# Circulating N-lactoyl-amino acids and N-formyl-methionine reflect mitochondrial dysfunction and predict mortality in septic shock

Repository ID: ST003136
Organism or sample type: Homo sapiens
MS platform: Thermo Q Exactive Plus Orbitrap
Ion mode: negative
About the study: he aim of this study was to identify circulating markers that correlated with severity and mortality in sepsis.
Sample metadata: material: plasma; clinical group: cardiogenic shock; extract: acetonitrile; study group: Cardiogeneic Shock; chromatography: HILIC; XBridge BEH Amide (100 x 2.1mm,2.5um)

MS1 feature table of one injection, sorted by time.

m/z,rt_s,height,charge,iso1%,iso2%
118.999,560,3.0e4,-,-,-
190.931,561,3.8e4,-,-,-
343.778,561,3.0e4,-,-,-
191.013,566,1.0e5,-,-,-
130.041,586,2.9e4,-,-,-
116.929,589,8.1e5,-,-,-
191.013,600,5.9e4,-,-,-
302.948,601,3.9e4,-,-,-
74.025,604,7.4e4,-,-,-
276.950,604,4.3e4,-,-,-
282.958,608,1.8e5,-,-,-
172.950,613,3.0e4,-,-,-
256.950,621,6.3e4,-,-,-
278.001,626,4.4e4,-,-,-
172.950,626,2.9e4,-,-,-
91.030,627,1.9e5,-,-,-
173.957,632,4.5e5,-,-,-
360.935,632,4.2e4,-,-,-
340.924,632,3.3e4,-,-,-
248.987,632,2.9e4,-,-,-
328.984,635,7.7e4,-,-,-
172.950,636,3.0e4,-,-,-
278.932,638,6.0e4,-,-,-
172.952,638,2.9e4,-,-,-
286.974,640,5.5e4,-,-,-
247.990,640,4.7e4,-,-,-
344.959,643,3.9e4,-,-,-
98.949,653,3.4e4,-,-,-
116.929,658,9.0e5,-,-,-
172.951,661,3.1e4,-,-,-
260.976,665,2.4e5,-,-,-
223.020,666,1.8e5,1,8,-
191.012,666,5.3e4,-,-,-
345.015,666,4.8e4,-,-,-
122.025,668,6.0e4,-,-,-
278.987,668,3.1e4,-,-,-
254.913,669,3.4e4,-,-,-
194.946,672,9.6e4,-,-,-
380.935,673,6.3e4,-,-,-
198.984,674,4.1e4,-,-,-
92.035,675,7.2e5,-,-,-
178.973,675,6.1e5,-,-,-
174.947,675,5.2e5,-,-,-
446.964,675,3.3e4,-,-,-
298.932,677,1.1e5,-,-,-
305.023,679,8.8e4,-,-,-
314.906,679,3.6e4,-,-,-
364.961,681,7.8e4,-,-,-
198.918,681,3.5e4,-,-,-
122.025,685,5.9e4,-,-,-
336.888,687,3.0e4,-,-,-
276.895,688,3.5e4,-,-,-
78.959,690,4.5e5,-,-,-
191.011,690,5.8e4,-,-,-
216.928,694,1.3e5,-,-,-
176.936,696,4.4e4,-,-,-
191.011,698,5.6e4,-,-,-
172.951,698,3.2e4,-,-,-
91.030,702,1.5e5,-,-,-
252.924,711,1.7e5,-,-,-
387.027,715,3.1e4,-,-,-
246.950,716,6.4e4,-,-,-
273.883,724,6.5e4,-,-,-
234.914,725,9.6e4,-,-,-
77.016,729,3.8e4,-,-,-
330.902,732,4.4e4,-,-,-
91.030,741,1.2e5,-,-,-
175.946,743,3.0e4,-,-,-
91.030,759,1.3e5,-,-,-
173.957,762,4.7e5,-,-,-
312.891,762,4.7e4,-,-,-
191.013,764,3.8e4,-,-,-
172.952,764,3.0e4,-,-,-
344.006,774,7.9e4,-,-,-
91.030,790,1.1e5,-,-,-
173.957,799,5.4e5,-,-,-
236.971,800,5.1e4,-,-,-
172.950,800,4.2e4,-,-,-
91.030,801,1.2e5,-,-,-
287.994,803,7.5e4,-,-,-
173.957,807,5.4e5,-,-,-
91.030,807,1.2e5,-,-,-
135.030,807,5.6e4,-,-,-
191.011,807,3.2e4,-,-,-
273.891,818,1.1e5,-,-,-
172.951,818,4.5e4,-,-,-
255.881,818,4.4e4,-,-,-
351.869,818,3.3e4,-,-,-
173.957,820,6.0e5,-,-,-
91.030,820,1.2e5,-,-,-
91.030,829,1.2e5,-,-,-
135.030,829,5.6e4,-,-,-
350.861,836,5.1e4,-,-,-
234.976,838,1.8e5,-,-,-
173.957,841,6.9e5,-,-,-
130.061,843,3.8e4,-,-,-
92.975,845,3.7e4,-,-,-
293.176,846,4.0e5,1,19,-
467.141,846,6.1e4,1,28,-
91.030,847,2.2e5,-,-,-
